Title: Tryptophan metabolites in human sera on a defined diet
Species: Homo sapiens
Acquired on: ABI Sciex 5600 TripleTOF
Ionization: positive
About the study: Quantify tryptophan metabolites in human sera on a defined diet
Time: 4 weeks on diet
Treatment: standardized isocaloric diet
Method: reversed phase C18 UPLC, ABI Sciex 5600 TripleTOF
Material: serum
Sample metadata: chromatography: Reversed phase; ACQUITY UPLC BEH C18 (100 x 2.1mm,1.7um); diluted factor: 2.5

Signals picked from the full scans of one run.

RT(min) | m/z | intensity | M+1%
1.04 | 294.037 | 2.2e3 | -
1.04 | 414.095 | 1.4e3 | -
1.08 | 187.077 | 9.2e2 | -
1.11 | 54.012 | 6.7e3 | -
1.11 | 241.181 | 9.2e2 | -
1.11 | 130.097 | 9.1e2 | 16
1.15 | 169.052 | 2.3e4 | -
1.15 | 185.049 | 3.9e3 | -
1.15 | 142.038 | 3.0e3 | -
1.19 | 79.027 | 3.8e4 | 6
1.19 | 64.002 | 5.6e3 | -
1.19 | 218.161 | 4.8e3 | -
1.19 | 61.014 | 1.2e3 | -
1.23 | 182.099 | 9.0e3 | -
1.23 | 165.070 | 7.8e3 | -
1.27 | 86.103 | 1.1e4 | -
1.27 | 132.114 | 1.1e4 | -
1.34 | 130.061 | 1.9e3 | -
1.57 | 130.061 | 1.7e3 | -
1.77 | 86.066 | 1.5e3 | -
1.80 | 153.080 | 1.2e3 | 10
1.92 | 129.080 | 9.9e2 | 11
2.00 | 232.178 | 2.6e3 | -
2.11 | 192.085 | 1.1e3 | -
2.11 | 209.113 | 1.0e3 | -
2.19 | 302.230 | 9.2e2 | -
2.26 | 120.091 | 6.5e4 | 12
2.26 | 166.102 | 5.1e4 | 14
2.26 | 103.062 | 5.3e3 | 10
2.26 | 149.073 | 2.5e3 | -
2.26 | 131.061 | 2.4e3 | -
2.26 | 107.058 | 1.3e3 | -
2.49 | 167.072 | 9.6e2 | -
2.61 | 352.351 | 1.1e3 | -
2.76 | 100.083 | 5.4e3 | 15
2.76 | 158.976 | 3.6e3 | -
2.76 | 96.968 | 2.7e3 | -
2.76 | 112.965 | 1.7e3 | -
2.76 | 117.945 | 1.3e3 | 11
2.76 | 123.065 | 9.2e2 | -
2.88 | 87.086 | 2.3e3 | -
2.88 | 200.166 | 1.5e3 | -
2.88 | 204.028 | 9.0e2 | -
3.03 | 188.088 | 8.1e4 | 19
3.07 | 205.117 | 3.8e4 | -
3.07 | 146.073 | 5.7e3 | 15
3.07 | 159.106 | 4.0e3 | 16
3.07 | 118.075 | 2.1e3 | -
3.07 | 132.092 | 1.8e3 | -
3.07 | 130.076 | 9.3e2 | -
3.18 | 281.145 | 1.2e3 | -
3.22 | 159.062 | 1.3e3 | -
3.22 | 185.099 | 8.7e2 | -
3.26 | 246.196 | 1.5e3 | 20
3.26 | 137.072 | 1.2e3 | -
3.38 | 185.146 | 1.1e4 | -
3.38 | 130.978 | 2.0e3 | 10
3.38 | 126.102 | 1.9e3 | -
3.41 | 352.353 | 3.2e3 | -
3.41 | 353.356 | 1.7e3 | -
3.41 | 210.945 | 9.3e2 | -
3.53 | 181.089 | 7.4e3 | -
3.76 | 186.076 | 1.2e3 | -
3.76 | 117.944 | 1.1e3 | 5
3.80 | 89.946 | 1.0e3 | -
3.84 | 199.116 | 1.4e3 | -
3.84 | 181.104 | 9.2e2 | -
3.87 | 271.145 | 2.0e3 | -
3.95 | 188.090 | 2.3e3 | -
4.22 | 227.112 | 2.7e3 | -
4.22 | 169.102 | 2.3e3 | -
4.22 | 123.091 | 1.5e3 | 15
4.22 | 258.046 | 1.1e3 | -
4.22 | 151.089 | 8.7e2 | -
4.33 | 156.116 | 1.6e3 | -
4.33 | 139.087 | 8.9e2 | -
4.45 | 197.148 | 1.6e3 | 25
4.53 | 142.136 | 1.3e3 | -
4.53 | 160.148 | 1.1e3 | -
4.60 | 180.117 | 1.7e3 | -
4.60 | 95.093 | 1.1e3 | -
4.60 | 158.133 | 9.1e2 | -
4.64 | 275.173 | 1.3e4 | -
4.72 | 211.116 | 1.2e3 | -
4.79 | 217.130 | 4.5e3 | -
4.79 | 180.084 | 1.1e3 | -
4.95 | 130.061 | 1.4e3 | -
4.99 | 209.100 | 1.5e3 | -
5.18 | 195.101 | 6.3e3 | 22
5.25 | 187.116 | 2.5e3 | -
5.29 | 183.120 | 1.1e3 | -
5.41 | 209.100 | 3.6e3 | -
5.41 | 169.103 | 2.0e3 | -
5.41 | 123.092 | 1.8e3 | -
5.41 | 258.047 | 1.5e3 | -
5.41 | 271.146 | 1.3e3 | -
5.41 | 151.090 | 1.1e3 | -
5.41 | 141.104 | 1.1e3 | -
5.41 | 95.093 | 1.0e3 | -
5.56 | 227.153 | 6.5e3 | -
5.56 | 285.164 | 6.1e3 | -
5.56 | 316.097 | 2.4e3 | -
5.56 | 228.157 | 2.0e3 | -
5.56 | 169.103 | 1.8e3 | -
5.60 | 170.134 | 5.9e4 | -
5.60 | 210.132 | 3.1e4 | -
5.60 | 142.136 | 1.4e4 | -
5.60 | 152.122 | 1.4e4 | -
5.60 | 153.106 | 1.1e4 | 10
5.60 | 188.148 | 9.1e3 | -
5.60 | 125.107 | 6.2e3 | -
5.60 | 135.093 | 6.0e3 | -
5.60 | 107.095 | 2.9e3 | -
5.79 | 211.166 | 9.6e2 | -
5.87 | 158.977 | 2.5e3 | -
5.87 | 333.227 | 1.6e3 | -
5.87 | 186.077 | 9.7e2 | -
5.87 | 195.932 | 9.1e2 | -
6.02 | 289.184 | 1.1e3 | -
6.06 | 172.150 | 2.7e4 | 12
6.06 | 194.135 | 2.6e4 | 12
6.06 | 155.121 | 2.2e4 | 11
6.06 | 109.110 | 1.1e4 | 9
6.06 | 212.148 | 3.0e3 | 16
6.06 | 67.058 | 1.2e3 | -
6.06 | 137.109 | 1.1e3 | -
6.06 | 119.096 | 9.4e2 | -
6.10 | 271.080 | 1.3e3 | -
6.17 | 201.132 | 3.7e3 | -
6.17 | 242.134 | 9.1e2 | -
6.29 | 286.233 | 5.2e3 | -
6.33 | 241.130 | 3.5e3 | -
6.36 | 153.038 | 1.1e3 | -
6.40 | 89.946 | 1.3e3 | -
6.44 | 54.012 | 1.2e4 | -
6.44 | 285.163 | 1.1e3 | -
6.56 | 241.131 | 4.0e3 | -
6.56 | 201.133 | 1.9e3 | -
6.59 | 303.208 | 6.4e3 | 28
6.75 | 299.180 | 4.4e3 | 20
6.75 | 173.097 | 1.2e3 | -
6.79 | 223.117 | 2.8e3 | -
6.79 | 153.038 | 1.6e3 | 19
6.79 | 183.120 | 1.1e3 | -
6.79 | 175.051 | 1.0e3 | -
6.86 | 184.151 | 7.6e3 | -
7.02 | 310.236 | 1.2e3 | -
7.02 | 273.197 | 8.7e2 | -
7.25 | 233.001 | 1.1e3 | 16
7.25 | 132.056 | 1.0e3 | -
7.28 | 130.076 | 2.7e3 | -
7.28 | 301.153 | 1.2e3 | -
7.28 | 185.133 | 9.3e2 | -
7.36 | 311.181 | 2.8e3 | -
7.36 | 271.183 | 2.3e3 | -
7.36 | 253.171 | 9.6e2 | 24
7.44 | 215.150 | 3.8e4 | 12
7.44 | 171.118 | 2.4e4 | -
7.44 | 125.107 | 1.8e4 | -
7.44 | 211.116 | 1.7e4 | -
7.44 | 97.109 | 5.5e3 | -
7.44 | 273.200 | 4.7e3 | -
7.44 | 169.102 | 3.0e3 | -
7.44 | 157.101 | 2.1e3 | -
7.44 | 107.095 | 2.0e3 | -
7.44 | 153.106 | 1.9e3 | -
7.44 | 195.120 | 1.9e3 | 13
7.44 | 143.120 | 1.6e3 | -
7.44 | 135.093 | 1.4e3 | -
7.44 | 83.091 | 1.4e3 | -
7.44 | 109.110 | 1.2e3 | -
7.44 | 155.121 | 9.7e2 | -
7.48 | 299.179 | 1.0e3 | -
7.51 | 255.148 | 4.2e4 | 15
7.51 | 233.163 | 8.2e3 | 13
7.51 | 129.066 | 4.9e3 | -
7.51 | 327.114 | 3.2e3 | -
7.51 | 101.068 | 2.2e3 | -
7.51 | 197.137 | 1.9e3 | -
7.51 | 111.053 | 1.7e3 | -
7.51 | 271.119 | 1.4e3 | -
7.59 | 310.236 | 1.1e3 | -
7.63 | 169.139 | 2.1e3 | -
7.67 | 273.199 | 7.8e4 | 1
7.67 | 317.225 | 2.5e4 | -
7.67 | 186.167 | 4.4e3 | 12
7.67 | 208.152 | 3.7e3 | 20
7.67 | 123.090 | 1.6e3 | -
7.67 | 211.155 | 1.3e3 | -
7.67 | 151.089 | 8.8e2 | -
7.71 | 195.119 | 3.1e3 | -
7.71 | 300.178 | 1.2e3 | -
7.71 | 155.121 | 1.1e3 | -
7.71 | 109.110 | 1.1e3 | -
7.86 | 341.282 | 3.9e3 | -
7.86 | 299.180 | 1.8e3 | -
7.86 | 259.182 | 1.3e3 | -
7.86 | 224.149 | 1.2e3 | -
7.90 | 139.124 | 1.7e3 | -
7.90 | 311.182 | 1.3e3 | -
